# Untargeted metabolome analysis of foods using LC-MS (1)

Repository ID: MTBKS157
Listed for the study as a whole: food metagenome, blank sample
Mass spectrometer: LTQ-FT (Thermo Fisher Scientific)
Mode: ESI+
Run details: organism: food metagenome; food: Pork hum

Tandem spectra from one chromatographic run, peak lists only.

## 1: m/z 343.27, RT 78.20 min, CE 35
```
109.1497 = 1,
167.0646 = 1,
307.2162 = 3,
325.3266 = 100
```

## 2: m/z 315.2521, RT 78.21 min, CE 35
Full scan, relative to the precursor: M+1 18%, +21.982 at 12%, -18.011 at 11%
```
168.9710 = 2,
186.9399 = 5,
279.2684 = 41,
297.1541 = 100
```

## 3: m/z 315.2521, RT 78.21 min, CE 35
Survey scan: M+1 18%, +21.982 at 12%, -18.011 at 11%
```
168.9927 = 1,
170.0896 = 1,
186.8665 = 2,
188.0452 = 4,
280.2114 = 43,
284.2950 = 1,
298.2266 = 100
```

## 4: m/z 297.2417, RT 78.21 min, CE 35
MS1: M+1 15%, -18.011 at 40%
```
243.1342 = 3,
261.2523 = 5,
279.2502 = 100
```

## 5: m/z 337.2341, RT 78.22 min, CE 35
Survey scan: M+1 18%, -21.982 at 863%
```
117.1080 = 8,
153.1111 = 13,
164.9749 = 17,
170.8932 = 13,
183.2226 = 8,
206.9648 = 12,
211.1046 = 11,
216.9659 = 5,
224.9847 = 10,
239.1401 = 8,
251.0999 = 5,
259.1534 = 28,
261.3103 = 6,
278.8828 = 6,
290.1634 = 8,
295.3072 = 45,
308.1644 = 29,
309.0224 = 4,
319.2531 = 100,
320.3024 = 4
```

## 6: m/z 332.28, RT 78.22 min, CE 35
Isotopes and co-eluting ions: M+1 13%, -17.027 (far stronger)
```
137.1531 = 7,
192.8497 = 10,
201.0840 = 3,
224.9132 = 12,
235.7710 = 8,
248.9922 = 5,
254.1642 = 9,
267.1244 = 4,
292.2418 = 7,
297.0955 = 2,
303.3406 = 3,
314.0689 = 19,
315.1030 = 100
```

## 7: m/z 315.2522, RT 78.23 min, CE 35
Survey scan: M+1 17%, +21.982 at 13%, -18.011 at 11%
```
169.0170 = 2,
186.8888 = 3,
279.1820 = 41,
297.1919 = 100
```

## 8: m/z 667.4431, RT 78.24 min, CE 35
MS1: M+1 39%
```
223.1344 = 9,
335.3217 = 3,
353.3132 = 100,
370.8535 = 1,
649.5303 = 2
```

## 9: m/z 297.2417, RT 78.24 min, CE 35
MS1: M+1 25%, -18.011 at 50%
```
163.0156 = 1,
197.1529 = 2,
243.2379 = 2,
261.1741 = 6,
279.1706 = 100
```

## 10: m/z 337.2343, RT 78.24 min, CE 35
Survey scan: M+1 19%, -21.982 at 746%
```
125.0082 = 5,
131.0073 = 9,
148.8851 = 3,
152.9616 = 10,
157.0870 = 5,
169.1111 = 5,
178.7901 = 4,
187.0039 = 6,
207.0208 = 18,
210.1828 = 4,
222.8391 = 12,
235.0476 = 10,
243.0822 = 2,
251.2405 = 11,
254.9963 = 1,
261.1830 = 4,
267.2988 = 3,
273.1461 = 4,
277.0994 = 3,
280.8554 = 9,
287.0124 = 11,
291.2289 = 13,
295.0878 = 7,
309.3186 = 3,
319.2906 = 100,
322.0630 = 3
```

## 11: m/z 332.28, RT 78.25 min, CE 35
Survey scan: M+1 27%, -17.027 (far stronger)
```
196.1808 = 15,
197.0346 = 15,
219.2339 = 9,
233.1272 = 10,
239.9360 = 2,
250.0911 = 13,
255.7326 = 3,
261.0837 = 9,
263.2803 = 4,
265.1471 = 5,
268.8820 = 6,
271.1170 = 7,
273.0776 = 19,
274.2998 = 13,
279.3018 = 25,
285.9832 = 17,
288.8610 = 8,
297.1292 = 7,
300.0749 = 14,
304.2809 = 10,
314.0496 = 19,
315.0316 = 100
```

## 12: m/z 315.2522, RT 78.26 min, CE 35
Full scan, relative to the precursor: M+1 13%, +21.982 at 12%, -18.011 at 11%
```
169.0545 = 2,
187.0246 = 3,
279.1781 = 39,
297.1487 = 100
```

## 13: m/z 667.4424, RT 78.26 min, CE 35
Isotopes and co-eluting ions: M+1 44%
```
223.1907 = 6,
353.3000 = 100,
368.9883 = 1,
370.6512 = 4,
649.5198 = 3
```

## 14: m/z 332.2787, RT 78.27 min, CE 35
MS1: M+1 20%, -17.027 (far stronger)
```
112.9866 = 5,
148.0083 = 3,
150.9692 = 7,
171.1500 = 19,
174.9556 = 11,
178.2200 = 18,
201.0611 = 18,
208.9917 = 9,
223.1971 = 14,
240.9360 = 24,
268.0605 = 14,
274.0806 = 3,
279.1291 = 11,
285.9648 = 7,
288.7890 = 5,
291.1537 = 19,
296.1944 = 2,
297.0434 = 35,
300.7101 = 7,
304.3626 = 11,
314.1891 = 86,
315.0817 = 100,
323.0429 = 6,
323.9853 = 31
```

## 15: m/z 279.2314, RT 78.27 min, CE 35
```
80.9937 = 5,
90.8912 = 4,
94.9738 = 5,
109.0206 = 11,
132.9683 = 6,
137.0960 = 11,
147.0843 = 11,
149.0630 = 13,
151.0881 = 15,
153.1197 = 4,
154.9599 = 8,
163.1393 = 18,
165.0981 = 26,
167.1600 = 10,
172.9940 = 13,
176.9974 = 6,
179.1090 = 3,
181.1713 = 9,
187.0067 = 8,
191.2234 = 8,
194.9799 = 6,
204.7846 = 10,
209.1860 = 30,
223.1803 = 11,
233.2009 = 10,
237.2363 = 4,
243.1302 = 58,
261.2694 = 100
```

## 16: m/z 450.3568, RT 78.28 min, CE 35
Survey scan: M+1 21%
```
136.9746 = 7,
143.9845 = 9,
145.0325 = 10,
159.1361 = 11,
163.0161 = 15,
173.0520 = 8,
175.1551 = 11,
187.0759 = 9,
215.2051 = 21,
226.9544 = 7,
233.0824 = 9,
238.9917 = 10,
251.1087 = 7,
261.1186 = 6,
271.1643 = 7,
289.1838 = 9,
293.1992 = 28,
307.3597 = 21,
321.3517 = 32,
337.3826 = 54,
338.3267 = 8,
347.6725 = 13,
352.3956 = 7,
391.4003 = 100,
394.1782 = 22,
431.2125 = 14,
432.2758 = 28,
433.3462 = 8
```

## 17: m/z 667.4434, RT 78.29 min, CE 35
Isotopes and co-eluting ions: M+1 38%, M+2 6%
```
223.1336 = 11,
335.3705 = 1,
353.3120 = 100,
458.1046 = 1,
649.2849 = 4
```

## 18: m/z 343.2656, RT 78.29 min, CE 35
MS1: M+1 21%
```
199.0802 = 1,
269.0891 = 1,
307.2675 = 2,
325.2334 = 100
```

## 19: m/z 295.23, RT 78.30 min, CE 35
```
139.1044 = 1,
171.1282 = 1,
179.1828 = 2,
191.2471 = 1,
211.1237 = 2,
223.2281 = 1,
235.0493 = 1,
241.2939 = 1,
249.2461 = 2,
259.2969 = 6,
277.2819 = 100
```

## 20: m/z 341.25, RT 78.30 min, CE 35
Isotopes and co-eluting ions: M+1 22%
```
107.0311 = 3,
123.1036 = 2,
156.9680 = 1,
159.0673 = 2,
165.0979 = 1,
175.1761 = 1,
211.1489 = 1,
217.2166 = 2,
259.1801 = 1,
299.1794 = 1,
305.2785 = 2,
309.0004 = 1,
323.3664 = 100
```

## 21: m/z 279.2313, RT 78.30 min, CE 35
```
94.9183 = 10,
109.0396 = 7,
112.9864 = 7,
123.0500 = 5,
132.9336 = 7,
137.1599 = 14,
147.1263 = 13,
148.9444 = 12,
151.0326 = 9,
154.9909 = 4,
159.0635 = 9,
161.0792 = 3,
163.0735 = 16,
165.0401 = 15,
167.1302 = 6,
173.0610 = 9,
177.1587 = 5,
179.0261 = 5,
181.0368 = 5,
191.2282 = 4,
195.1411 = 17,
209.1825 = 14,
223.0291 = 14,
233.2588 = 12,
237.2143 = 3,
243.2598 = 51,
251.1647 = 3,
261.2766 = 100
```

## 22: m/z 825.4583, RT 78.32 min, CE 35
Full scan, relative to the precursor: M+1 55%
```
535.7506 = 35,
581.5345 = 48,
622.5916 = 100,
779.3141 = 68
```

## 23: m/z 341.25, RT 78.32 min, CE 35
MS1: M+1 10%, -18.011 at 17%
```
121.0440 = 2,
123.1191 = 2,
146.9383 = 1,
159.0736 = 2,
161.0583 = 2,
168.9650 = 1,
199.1331 = 1,
205.2098 = 2,
257.1396 = 1,
260.8159 = 1,
300.0610 = 1,
323.2535 = 100
```

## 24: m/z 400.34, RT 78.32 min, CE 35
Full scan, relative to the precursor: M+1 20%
```
144.1576 = 3,
159.1542 = 2,
191.1643 = 1,
221.1389 = 3,
228.0438 = 2,
239.1748 = 36,
257.2352 = 3,
323.2931 = 1,
333.2984 = 10,
341.2208 = 100,
351.3885 = 6,
365.0175 = 2,
368.3223 = 1,
369.2025 = 5,
382.2425 = 13,
383.4579 = 1
```

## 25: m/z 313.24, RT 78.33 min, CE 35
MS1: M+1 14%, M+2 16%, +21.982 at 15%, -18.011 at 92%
```
96.9240 = 1,
118.8998 = 1,
128.9860 = 2,
135.0788 = 1,
153.1626 = 1,
155.1949 = 3,
157.8571 = 3,
165.1198 = 3,
171.1585 = 1,
176.9178 = 3,
178.9399 = 2,
185.1786 = 4,
202.9865 = 2,
209.0141 = 7,
211.2320 = 5,
216.9655 = 2,
226.7367 = 2,
231.2546 = 2,
241.2183 = 6,
242.8652 = 2,
267.0193 = 2,
277.2635 = 30,
285.0739 = 4,
286.1592 = 3,
295.2107 = 100
```

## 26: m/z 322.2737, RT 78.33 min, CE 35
```
107.0784 = 12,
123.0955 = 3,
142.0312 = 6,
145.1110 = 4,
146.8231 = 8,
149.0014 = 8,
165.0410 = 11,
172.1820 = 3,
186.0231 = 5,
193.8971 = 3,
195.9146 = 6,
199.1844 = 4,
214.2283 = 8,
224.1681 = 6,
226.1660 = 9,
233.9919 = 4,
240.0638 = 11,
242.1626 = 6,
243.3036 = 65,
261.3046 = 100,
262.1913 = 4,
263.2604 = 5,
266.3052 = 18,
276.2327 = 9,
279.3127 = 11,
286.9856 = 8,
291.1712 = 8,
307.2159 = 8
```

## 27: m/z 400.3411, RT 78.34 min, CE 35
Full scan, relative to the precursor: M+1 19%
```
151.0506 = 5,
239.0247 = 37,
257.3250 = 2,
258.2234 = 4,
269.2773 = 1,
333.2837 = 1,
341.2842 = 100,
351.2321 = 2,
354.7781 = 1,
365.0400 = 6,
382.1968 = 6
```

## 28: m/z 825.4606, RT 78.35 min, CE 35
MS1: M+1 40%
```
327.2807 = 2,
339.0050 = 3,
405.4592 = 5,
423.2431 = 33,
451.3736 = 9,
487.2579 = 5,
493.4922 = 20,
554.6674 = 3,
581.4150 = 100,
590.1818 = 20,
599.6371 = 4,
608.6298 = 2,
663.3815 = 3,
765.3483 = 2,
771.3952 = 3,
782.0806 = 14,
789.4152 = 13,
790.0810 = 17,
807.4720 = 22
```

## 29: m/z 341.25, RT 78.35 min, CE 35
```
147.0292 = 2,
149.1478 = 1,
175.0220 = 3,
184.9540 = 3,
216.9150 = 1,
231.0710 = 3,
238.8912 = 1,
247.2857 = 5,
257.2469 = 2,
263.0784 = 2,
299.3656 = 2,
300.1573 = 1,
305.1953 = 5,
313.2925 = 3,
323.3565 = 100
```

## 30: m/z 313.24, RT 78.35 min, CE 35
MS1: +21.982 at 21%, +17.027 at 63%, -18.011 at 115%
```
109.0753 = 1,
161.1257 = 2,
183.1632 = 1,
196.9888 = 4,
207.0317 = 1,
209.1208 = 4,
225.0495 = 2,
226.9505 = 6,
239.0491 = 2,
241.1332 = 1,
267.3320 = 1,
277.2654 = 16,
285.0824 = 2,
295.2014 = 100,
303.7227 = 1
```

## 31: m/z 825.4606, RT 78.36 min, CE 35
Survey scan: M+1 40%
```
248.2434 = 48,
268.0515 = 22,
341.1700 = 53,
422.9589 = 30,
582.3834 = 67,
600.6687 = 38,
627.4915 = 100,
645.1173 = 17,
685.7599 = 11,
705.4659 = 12
```

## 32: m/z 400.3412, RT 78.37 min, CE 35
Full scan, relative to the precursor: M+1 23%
```
138.9837 = 1,
239.0618 = 43,
257.3146 = 1,
265.1127 = 2,
341.2428 = 100
```

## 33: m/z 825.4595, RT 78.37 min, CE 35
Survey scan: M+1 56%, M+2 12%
```
404.9938 = 24,
405.6569 = 4,
423.4756 = 24,
451.8104 = 2,
458.2534 = 3,
468.9536 = 12,
581.4046 = 100,
598.8630 = 9,
625.3008 = 10,
627.2581 = 24,
645.2278 = 12,
656.2589 = 5,
663.0705 = 3,
701.4330 = 3,
726.7492 = 14,
750.4745 = 4,
752.3671 = 3,
769.0024 = 7,
775.2823 = 9,
789.2109 = 3,
798.0667 = 4,
805.9992 = 11,
807.8401 = 4
```

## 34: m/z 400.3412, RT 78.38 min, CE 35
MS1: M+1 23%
```
124.9205 = 4,
150.9907 = 1,
152.8282 = 5,
200.9971 = 2,
202.1644 = 2,
239.0537 = 11,
240.1025 = 19,
253.2412 = 3,
258.1367 = 1,
287.2802 = 1,
289.1194 = 5,
311.2441 = 4,
329.1949 = 5,
341.2595 = 39,
342.2346 = 100,
350.9540 = 2,
365.2226 = 1,
383.3994 = 5,
384.4388 = 2
```

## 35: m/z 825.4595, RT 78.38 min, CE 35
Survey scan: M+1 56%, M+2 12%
```
313.1492 = 7,
377.2586 = 20,
401.3251 = 15,
405.3408 = 25,
406.6832 = 14,
411.2997 = 6,
422.8805 = 16,
451.0938 = 19,
469.1326 = 23,
470.2535 = 19,
516.0939 = 22,
528.3119 = 15,
581.3698 = 29,
582.3940 = 100,
592.6094 = 11,
600.1830 = 40,
628.6210 = 11,
645.9188 = 20,
650.1996 = 16,
661.6060 = 7,
663.8270 = 31,
669.6607 = 20,
748.0422 = 67,
749.9271 = 34,
760.4055 = 40,
781.2868 = 9,
790.6450 = 28,
808.3454 = 51
```

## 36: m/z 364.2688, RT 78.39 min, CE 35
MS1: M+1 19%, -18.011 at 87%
```
121.0191 = 14,
124.9717 = 7,
128.8276 = 7,
152.0631 = 4,
155.0725 = 8,
159.1952 = 5,
199.0932 = 6,
200.7699 = 3,
207.1150 = 7,
225.1141 = 10,
229.0813 = 5,
244.0247 = 10,
270.2076 = 10,
272.3024 = 6,
296.2326 = 7,
307.0035 = 4,
307.8350 = 11,
315.0062 = 6,
318.3598 = 15,
323.2267 = 12,
328.6869 = 17,
331.7869 = 17,
333.0115 = 16,
336.2686 = 18,
338.2837 = 5,
346.1742 = 100,
347.2703 = 62,
351.2423 = 12
```

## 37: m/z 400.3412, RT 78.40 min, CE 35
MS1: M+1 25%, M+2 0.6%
```
144.1352 = 3,
145.1795 = 1,
200.9104 = 1,
219.2091 = 2,
221.2390 = 2,
226.9796 = 1,
239.0758 = 19,
240.0651 = 18,
257.1642 = 2,
267.3247 = 2,
311.2541 = 2,
329.0651 = 2,
334.3791 = 1,
341.2605 = 46,
342.2159 = 100,
365.4416 = 2,
383.2827 = 9
```

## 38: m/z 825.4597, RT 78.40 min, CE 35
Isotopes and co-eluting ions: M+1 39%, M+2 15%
```
276.3163 = 10,
405.2744 = 32,
423.3481 = 45,
452.7310 = 27,
469.0760 = 67,
470.4343 = 34,
487.2026 = 14,
510.6749 = 12,
561.6238 = 13,
563.4130 = 8,
566.0579 = 8,
581.2440 = 89,
582.1785 = 100,
582.8068 = 30,
600.2127 = 14,
627.8678 = 52,
628.5424 = 9,
645.2690 = 40,
646.3491 = 13,
664.2935 = 9,
683.3104 = 18,
721.2150 = 16,
727.6859 = 25,
734.6723 = 10,
744.3759 = 13,
790.6613 = 20,
807.9498 = 51,
809.1556 = 9
```

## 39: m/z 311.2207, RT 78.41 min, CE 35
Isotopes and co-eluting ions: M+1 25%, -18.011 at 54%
```
113.0846 = 2,
142.9213 = 2,
167.0171 = 1,
169.0682 = 4,
173.0778 = 2,
193.2095 = 3,
209.1595 = 2,
211.1414 = 2,
213.1402 = 1,
219.1347 = 1,
225.1117 = 3,
226.9248 = 3,
233.1774 = 3,
235.0572 = 2,
237.2440 = 2,
253.1373 = 10,
269.1583 = 1,
270.0092 = 2,
274.7098 = 2,
275.3352 = 19,
283.0910 = 2,
293.2102 = 100
```

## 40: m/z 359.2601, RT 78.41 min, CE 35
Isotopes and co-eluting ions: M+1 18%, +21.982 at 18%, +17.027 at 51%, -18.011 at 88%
```
165.0010 = 2,
168.8206 = 2,
176.9542 = 2,
187.0451 = 2,
218.0834 = 2,
247.1317 = 3,
251.3141 = 12,
265.2358 = 12,
311.3580 = 2,
312.9844 = 2,
321.3797 = 2,
330.9775 = 4,
335.9819 = 4,
341.2888 = 100
```

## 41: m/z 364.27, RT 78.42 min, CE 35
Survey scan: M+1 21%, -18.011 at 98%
```
148.9334 = 17,
277.2249 = 78,
318.8792 = 62,
329.1171 = 100,
341.1138 = 51,
345.1852 = 33,
345.8410 = 23
```

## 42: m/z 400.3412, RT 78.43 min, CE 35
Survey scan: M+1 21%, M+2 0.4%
```
239.0983 = 22,
240.1477 = 16,
255.7937 = 1,
257.2400 = 2,
258.1306 = 5,
259.2572 = 1,
340.3324 = 2,
341.3269 = 35,
342.2820 = 100,
355.2186 = 1,
359.0372 = 2
```

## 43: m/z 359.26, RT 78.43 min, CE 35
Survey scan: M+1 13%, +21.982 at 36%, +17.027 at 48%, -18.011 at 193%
```
172.9716 = 2,
178.9137 = 6,
191.0592 = 2,
217.0542 = 1,
228.7489 = 1,
251.2145 = 27,
261.2046 = 1,
265.3336 = 10,
269.0218 = 2,
310.0867 = 2,
315.2256 = 1,
339.2992 = 2,
341.2105 = 100,
349.7123 = 4
```

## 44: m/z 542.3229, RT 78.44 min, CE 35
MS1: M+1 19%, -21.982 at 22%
```
184.0621 = 32,
339.2277 = 1,
339.8343 = 2,
369.8917 = 2,
436.6972 = 2,
457.6931 = 2,
465.7465 = 1,
506.5765 = 4,
511.0428 = 8,
515.1894 = 3,
523.6033 = 12,
524.3515 = 100
```

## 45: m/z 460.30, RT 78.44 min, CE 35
```
146.0629 = 3,
189.0968 = 4,
197.2206 = 3,
245.2134 = 19,
334.8794 = 2,
341.2200 = 2,
411.3476 = 2,
418.7804 = 9,
424.2601 = 4,
441.7755 = 17,
442.4049 = 100,
444.1474 = 5
```

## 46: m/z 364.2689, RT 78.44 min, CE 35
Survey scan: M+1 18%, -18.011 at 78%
```
107.0014 = 7,
112.9909 = 36,
125.0940 = 8,
152.0833 = 37,
159.1348 = 22,
160.0029 = 8,
178.9792 = 11,
181.0873 = 32,
183.8313 = 6,
209.1329 = 17,
211.1010 = 17,
230.2766 = 38,
270.3406 = 28,
295.1157 = 10,
298.9007 = 16,
300.9943 = 23,
309.3707 = 29,
311.0041 = 90,
319.3506 = 28,
325.9243 = 14,
333.2489 = 44,
344.3211 = 24,
345.9042 = 100,
347.1734 = 61
```

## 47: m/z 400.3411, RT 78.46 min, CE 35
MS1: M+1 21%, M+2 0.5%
```
124.9434 = 2,
136.9624 = 4,
155.1663 = 1,
211.2278 = 2,
239.0514 = 12,
240.1231 = 24,
241.1768 = 11,
288.2578 = 3,
300.3004 = 2,
315.0443 = 3,
321.0166 = 2,
339.3008 = 1,
341.2960 = 14,
342.2579 = 74,
343.2442 = 100,
344.0305 = 1,
348.9816 = 2,
353.4087 = 6,
364.3957 = 2,
367.7567 = 4,
374.9256 = 2,
384.1783 = 6,
385.3042 = 7,
388.1793 = 1,
397.9167 = 6
```

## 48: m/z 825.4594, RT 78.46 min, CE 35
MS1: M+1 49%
```
350.0417 = 11,
399.4772 = 7,
423.8615 = 12,
424.5103 = 99,
425.2878 = 10,
470.2999 = 31,
471.1343 = 38,
479.2574 = 28,
566.4771 = 32,
581.5988 = 34,
597.2657 = 23,
600.3380 = 28,
627.7598 = 100,
644.7370 = 36,
646.0765 = 12,
791.9192 = 33,
809.1806 = 76
```

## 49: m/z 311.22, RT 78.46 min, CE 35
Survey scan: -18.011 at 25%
```
169.2092 = 1,
182.8238 = 1,
191.1200 = 1,
193.0810 = 2,
194.9746 = 1,
197.1208 = 3,
203.2247 = 2,
209.1194 = 2,
211.1783 = 1,
222.0988 = 1,
223.1756 = 2,
235.1757 = 2,
237.0162 = 2,
239.2022 = 1,
245.1570 = 1,
253.1631 = 10,
254.9368 = 2,
265.2985 = 1,
267.1480 = 1,
268.9640 = 3,
275.2769 = 19,
283.1992 = 2,
293.2169 = 100
```

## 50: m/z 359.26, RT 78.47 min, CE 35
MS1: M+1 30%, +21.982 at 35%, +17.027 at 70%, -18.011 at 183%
```
125.0947 = 2,
165.1662 = 2,
168.9948 = 1,
207.1553 = 1,
227.0325 = 1,
247.2014 = 3,
264.8107 = 1,
269.1530 = 2,
303.3174 = 2,
310.2435 = 1,
341.3000 = 100,
342.0318 = 2
```

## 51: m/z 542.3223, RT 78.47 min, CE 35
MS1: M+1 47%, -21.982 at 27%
```
166.0780 = 1,
184.0446 = 62,
195.0658 = 1,
217.0559 = 3,
258.2032 = 1,
307.7742 = 2,
332.3098 = 2,
344.1295 = 2,
354.3376 = 1,
372.3309 = 1,
388.1797 = 3,
398.4579 = 3,
399.2493 = 4,
401.3779 = 3,
424.8292 = 2,
437.3862 = 1,
492.8531 = 3,
497.4764 = 2,
506.2524 = 7,
523.5009 = 4,
524.4006 = 100,
525.0978 = 2
```
